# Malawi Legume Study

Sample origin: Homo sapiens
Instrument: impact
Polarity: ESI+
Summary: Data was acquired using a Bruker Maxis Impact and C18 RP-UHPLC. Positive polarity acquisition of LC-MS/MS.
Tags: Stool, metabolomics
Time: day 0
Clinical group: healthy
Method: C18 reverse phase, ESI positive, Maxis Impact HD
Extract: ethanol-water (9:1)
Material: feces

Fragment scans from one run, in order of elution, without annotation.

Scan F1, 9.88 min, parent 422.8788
(80.951 10)
(82.947 10)
(90.974 7)
(95.089 11)
(158.969 9)
(181.086 6)
(189.167 8)
(196.117 10)
(216.923 24)
(217.048 10)
(226.952 47)
(247.975 9)
(252.969 7)
(271.880 7)
(275.093 7)
(279.162 5)
(286.991 8)
(303.086 6)
(321.145 14)
(327.128 5)
(336.965 8)
(352.801 13)
(380.763 9)
(382.942 8)
(383.005 8)
(385.228 7)
(386.057 7)
(405.116 11)
(420.322 7)
(421.193 24)
(421.231 100)

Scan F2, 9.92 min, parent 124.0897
(83.059 1)
(107.061 2)
(108.044 1)
(108.067 1)
(116.968 1)
(124.088 100)

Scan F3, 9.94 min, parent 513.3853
(90.977 7)
(124.111 6)
(125.131 7)
(139.039 6)
(147.041 25)
(148.048 12)
(158.962 15)
(161.057 6)
(165.048 7)
(173.007 7)
(177.077 7)
(197.082 7)
(243.943 16)
(256.268 6)
(259.062 10)
(268.123 8)
(283.267 8)
(307.891 6)
(310.826 6)
(311.010 7)
(314.033 9)
(346.127 7)
(365.174 6)
(368.848 13)
(380.030 7)
(381.150 7)
(382.796 8)
(399.942 7)
(427.259 6)
(442.989 7)
(444.890 14)
(446.911 7)
(492.554 6)
(510.359 6)
(510.969 6)
(513.390 100)

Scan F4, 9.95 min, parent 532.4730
(90.975 7)
(123.080 3)
(150.122 3)
(151.076 3)
(158.966 14)
(161.097 2)
(164.110 2)
(179.155 4)
(217.196 3)
(226.951 100)
(228.954 4)
(256.256 3)
(264.271 4)
(293.947 2)
(294.306 3)
(362.929 3)
(376.365 3)
(394.332 2)
(396.885 2)
(396.999 3)
(398.048 2)
(398.115 2)
(398.982 3)
(402.377 3)
(409.240 3)
(435.989 2)
(449.912 2)
(450.387 2)
(452.993 3)
(463.259 3)
(463.921 3)
(467.299 2)
(514.467 7)
(529.342 5)
(530.359 5)
(532.473 72)

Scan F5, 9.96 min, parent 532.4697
(81.071 4)
(90.977 30)
(115.067 4)
(121.080 5)
(125.080 3)
(156.993 3)
(158.964 16)
(162.994 5)
(178.158 5)
(202.988 4)
(226.954 95)
(227.914 4)
(228.955 4)
(233.191 4)
(256.263 3)
(277.232 4)
(282.282 3)
(286.911 5)
(289.146 4)
(294.946 6)
(316.305 4)
(352.800 3)
(362.937 7)
(363.919 3)
(365.878 4)
(367.119 4)
(404.979 5)
(420.739 5)
(422.962 3)
(461.980 3)
(493.329 3)
(514.453 5)
(516.465 5)
(530.314 3)
(530.362 8)
(532.471 100)

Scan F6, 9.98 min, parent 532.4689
(90.975 33)
(158.921 5)
(158.966 24)
(162.995 4)
(186.985 4)
(212.167 4)
(226.952 100)
(228.954 4)
(264.285 7)
(265.112 6)
(284.957 4)
(294.963 8)
(304.268 6)
(318.993 4)
(326.867 3)
(329.145 6)
(361.945 5)
(362.933 12)
(365.232 4)
(366.970 5)
(380.902 4)
(388.930 5)
(395.208 5)
(416.240 3)
(419.218 4)
(463.000 4)
(478.230 4)
(483.024 5)
(488.998 6)
(511.008 6)
(514.459 6)
(515.464 12)
(529.388 4)
(529.453 3)
(530.455 3)
(530.845 4)

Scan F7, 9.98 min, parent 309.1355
(82.942 4)
(90.977 5)
(107.037 5)
(108.051 5)
(140.905 6)
(158.963 4)
(165.157 7)
(170.961 7)
(175.001 6)
(193.082 8)
(221.101 5)
(240.969 8)
(264.965 5)
(307.161 9)
(309.133 100)

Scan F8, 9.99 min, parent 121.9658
(121.946 7)
(121.967 100)
(122.076 6)
(122.096 27)

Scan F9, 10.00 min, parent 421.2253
(90.976 22)
(146.982 79)
(197.063 29)
(216.919 48)
(218.923 20)
(226.925 24)
(226.953 100)
(252.178 22)
(284.961 21)
(304.998 41)
(321.121 29)
(321.150 97)
(352.906 34)
(354.976 34)
(419.178 38)
(419.276 51)

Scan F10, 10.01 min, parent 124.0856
(83.048 1)
(83.061 2)
(84.058 1)
(107.063 2)
(121.967 1)
(124.088 100)

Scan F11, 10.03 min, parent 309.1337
(90.975 7)
(147.002 7)
(172.980 5)
(174.031 10)
(188.099 8)
(206.163 5)
(223.097 7)
(240.974 6)
(241.048 13)
(242.857 4)
(306.699 5)
(307.157 4)
(307.189 7)
(309.135 100)

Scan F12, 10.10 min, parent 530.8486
(80.948 4)
(90.977 28)
(135.005 4)
(147.001 5)
(158.966 35)
(182.961 5)
(191.018 4)
(226.952 100)
(227.955 5)
(255.057 6)
(258.910 4)
(258.996 4)
(261.143 4)
(268.935 6)
(274.169 6)
(275.196 5)
(296.993 4)
(315.061 4)
(319.211 4)
(329.246 4)
(352.045 5)
(354.982 4)
(361.978 5)
(362.880 4)
(362.952 4)
(399.939 4)
(425.228 7)
(454.999 4)
(462.922 7)
(463.221 5)
(487.498 5)
(491.992 4)
(527.434 6)
(528.344 6)
(529.025 5)
(529.271 4)

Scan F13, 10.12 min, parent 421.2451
(90.974 76)
(121.100 24)
(125.024 37)
(146.979 40)
(165.057 32)
(205.196 30)
(209.114 23)
(216.856 20)
(216.925 56)
(218.923 30)
(226.953 100)
(241.124 27)
(284.819 23)
(284.891 29)
(304.975 28)
(321.144 43)
(350.960 20)
(353.257 27)
(356.983 27)
(363.265 40)
(377.173 49)
(419.391 24)

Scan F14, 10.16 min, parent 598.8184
(95.085 6)
(96.091 6)
(158.965 36)
(159.976 9)
(161.056 14)
(184.891 7)
(223.954 7)
(226.909 7)
(226.952 100)
(228.963 6)
(243.940 12)
(260.069 7)
(294.940 11)
(298.315 8)
(323.356 9)
(362.924 40)
(364.979 6)
(372.214 13)
(378.938 8)
(388.841 7)
(395.227 11)
(417.129 6)
(430.930 9)
(462.930 8)
(464.894 6)
(465.434 7)
(516.404 6)
(527.382 13)
(535.471 6)
(555.085 9)
(578.564 9)
(578.611 7)
(580.544 8)
(595.399 14)
(596.605 6)
(596.894 9)

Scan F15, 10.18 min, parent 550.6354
(82.945 2)
(90.977 2)
(158.114 3)
(187.057 2)
(204.792 2)
(221.069 2)
(226.952 2)
(243.947 3)
(252.266 2)
(256.265 6)
(266.285 4)
(267.941 2)
(268.263 4)
(280.300 2)
(284.285 3)
(284.324 2)
(295.294 2)
(298.348 9)
(301.368 2)
(303.264 3)
(316.318 2)
(325.037 2)
(343.159 1)
(343.185 1)
(414.973 2)
(480.734 1)
(484.513 2)
(509.407 2)
(517.521 2)
(534.523 16)
(535.532 7)
(536.548 11)
(547.285 2)
(547.885 2)
(548.561 3)
(550.631 100)

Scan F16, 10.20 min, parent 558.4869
(90.977 30)
(105.988 14)
(139.075 11)
(148.935 11)
(158.967 17)
(190.970 8)
(200.957 10)
(216.922 16)
(217.948 8)
(226.949 61)
(237.222 10)
(277.136 11)
(281.311 10)
(311.290 9)
(326.869 9)
(326.926 10)
(353.892 9)
(360.035 8)
(416.387 9)
(422.976 11)
(441.934 9)
(487.227 8)
(521.461 9)
(538.562 11)
(540.397 9)
(540.478 15)
(542.504 9)
(555.352 11)
(555.398 9)
(555.442 14)
(555.479 12)
(555.579 12)
(556.433 12)
(556.478 8)
(556.562 14)
(558.483 100)

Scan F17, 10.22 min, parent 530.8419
(82.946 3)
(90.976 16)
(91.981 3)
(96.122 4)
(123.094 3)
(158.965 35)
(169.993 3)
(170.094 3)
(184.115 4)
(200.955 3)
(202.996 3)
(217.081 4)
(221.134 3)
(226.953 100)
(256.958 3)
(261.920 3)
(263.044 3)
(297.260 3)
(324.986 4)
(329.021 4)
(329.215 4)
(336.954 4)
(362.931 5)
(364.968 3)
(390.372 3)
(391.908 3)
(395.165 4)
(434.051 3)
(449.791 3)
(455.995 4)
(465.068 3)
(465.226 4)
(484.026 4)
(528.222 4)
(528.413 6)
(529.037 3)

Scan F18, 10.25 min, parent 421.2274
(82.944 27)
(146.983 32)
(175.034 31)
(186.996 38)
(203.048 35)
(211.053 37)
(218.918 48)
(219.030 41)
(221.054 28)
(226.955 100)
(228.961 39)
(252.970 32)
(303.129 27)
(305.229 37)
(321.143 100)
(351.033 28)
(354.199 24)
(360.990 30)
(375.312 34)
(396.942 44)
(419.230 48)

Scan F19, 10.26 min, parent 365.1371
(90.975 45)
(123.040 7)
(149.057 7)
(158.965 82)
(160.963 8)
(161.017 6)
(170.037 9)
(184.888 5)
(195.972 6)
(197.082 9)
(210.100 8)
(226.951 100)
(227.957 6)
(229.057 5)
(232.093 12)
(294.941 6)
(298.984 13)
(305.180 12)
(307.188 6)
(322.964 6)
(345.177 5)
(363.105 5)
(363.167 8)
(363.204 7)
(365.134 56)

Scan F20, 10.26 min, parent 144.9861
(121.966 100)
(123.962 4)
(131.962 11)
(144.983 29)

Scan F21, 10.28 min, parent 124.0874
(82.984 1)
(83.063 5)
(101.948 1)
(124.087 100)

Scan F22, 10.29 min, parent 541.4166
(101.071 7)
(119.098 8)
(151.988 5)
(176.994 5)
(177.090 7)
(179.115 8)
(243.953 8)
(264.265 5)
(270.978 4)
(271.186 6)
(283.261 4)
(287.195 10)
(299.198 7)
(300.284 5)
(317.862 4)
(317.896 6)
(336.922 10)
(336.986 5)
(350.959 5)
(374.167 4)
(379.166 5)
(404.975 4)
(406.331 5)
(454.361 6)
(470.878 5)
(471.792 5)
(472.958 12)
(473.137 4)
(475.209 10)
(477.003 6)
(499.033 4)
(524.011 5)
(538.529 6)
(539.205 5)
(539.264 7)
(541.417 100)

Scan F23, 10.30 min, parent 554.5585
(90.980 4)
(134.942 5)
(185.008 5)
(267.132 7)
(268.295 4)
(270.281 4)
(280.315 5)
(287.199 12)
(298.313 5)
(311.304 6)
(318.315 4)
(320.001 5)
(326.875 4)
(336.247 5)
(353.209 7)
(369.405 4)
(384.978 4)
(388.989 4)
(393.243 4)
(413.182 5)
(418.990 5)
(421.053 5)
(439.818 4)
(462.941 5)
(490.973 5)
(509.337 4)
(516.230 4)
(534.518 5)
(536.533 18)
(537.536 11)
(550.639 8)
(551.433 7)
(551.632 100)
(552.437 6)
(552.633 20)
(554.552 29)

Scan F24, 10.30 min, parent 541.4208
(158.970 2)
(199.998 3)
(200.959 3)
(226.951 4)
(249.074 2)
(252.277 3)
(282.269 3)
(283.294 3)
(287.194 17)
(288.173 3)
(288.199 5)
(290.966 3)
(299.195 5)
(319.230 2)
(322.953 2)
(336.921 6)
(336.979 3)
(337.858 3)
(356.002 3)
(403.041 3)
(404.915 5)
(404.952 3)
(406.313 2)
(408.966 2)
(424.980 2)
(476.007 2)
(496.967 2)
(499.292 3)
(512.189 2)
(538.229 2)
(538.358 4)
(538.478 4)
(539.293 5)
(539.547 2)
(539.600 2)
(541.419 100)

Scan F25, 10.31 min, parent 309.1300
(80.945 11)
(90.978 6)
(107.965 11)
(140.979 8)
(156.987 6)
(158.962 7)
(165.168 5)
(172.966 7)
(194.034 5)
(242.921 6)
(243.062 5)
(270.277 5)
(275.271 7)
(307.140 7)
(309.132 100)

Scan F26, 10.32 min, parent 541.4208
(118.968 3)
(148.010 4)
(168.966 3)
(198.003 3)
(200.949 17)
(216.924 4)
(226.949 5)
(236.990 4)
(260.866 3)
(268.960 3)
(282.284 9)
(284.272 7)
(287.197 30)
(288.198 8)
(288.788 3)
(294.002 3)
(299.110 3)
(299.191 7)
(300.286 3)
(306.006 5)
(311.256 4)
(323.098 3)
(336.927 13)
(357.095 3)
(384.078 3)
(388.855 3)
(395.165 3)
(403.833 5)
(404.918 9)
(415.993 4)
(419.155 3)
(538.539 5)
(539.030 4)
(539.218 5)
(539.357 5)
(541.419 100)

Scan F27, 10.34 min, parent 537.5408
(90.962 7)
(132.984 8)
(162.996 8)
(172.985 7)
(173.127 8)
(200.954 15)
(223.103 6)
(254.285 6)
(256.266 13)
(257.259 8)
(259.130 8)
(282.239 7)
(282.282 100)
(283.289 29)
(284.306 6)
(287.151 7)
(287.194 27)
(298.980 8)
(299.308 38)
(332.959 6)
(336.812 6)
(336.930 6)
(373.931 6)
(386.951 8)
(401.004 7)
(462.288 7)
(466.909 6)
(467.963 8)
(472.902 8)
(489.813 6)
(497.024 5)
(500.389 5)
(532.560 5)
(534.351 8)
(534.474 6)
(537.536 48)

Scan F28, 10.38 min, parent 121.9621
(121.077 4)
(121.965 100)
(122.098 5)

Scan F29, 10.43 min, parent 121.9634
(99.120 8)
(121.967 100)

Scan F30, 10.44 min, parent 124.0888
(83.060 1)
(124.087 100)
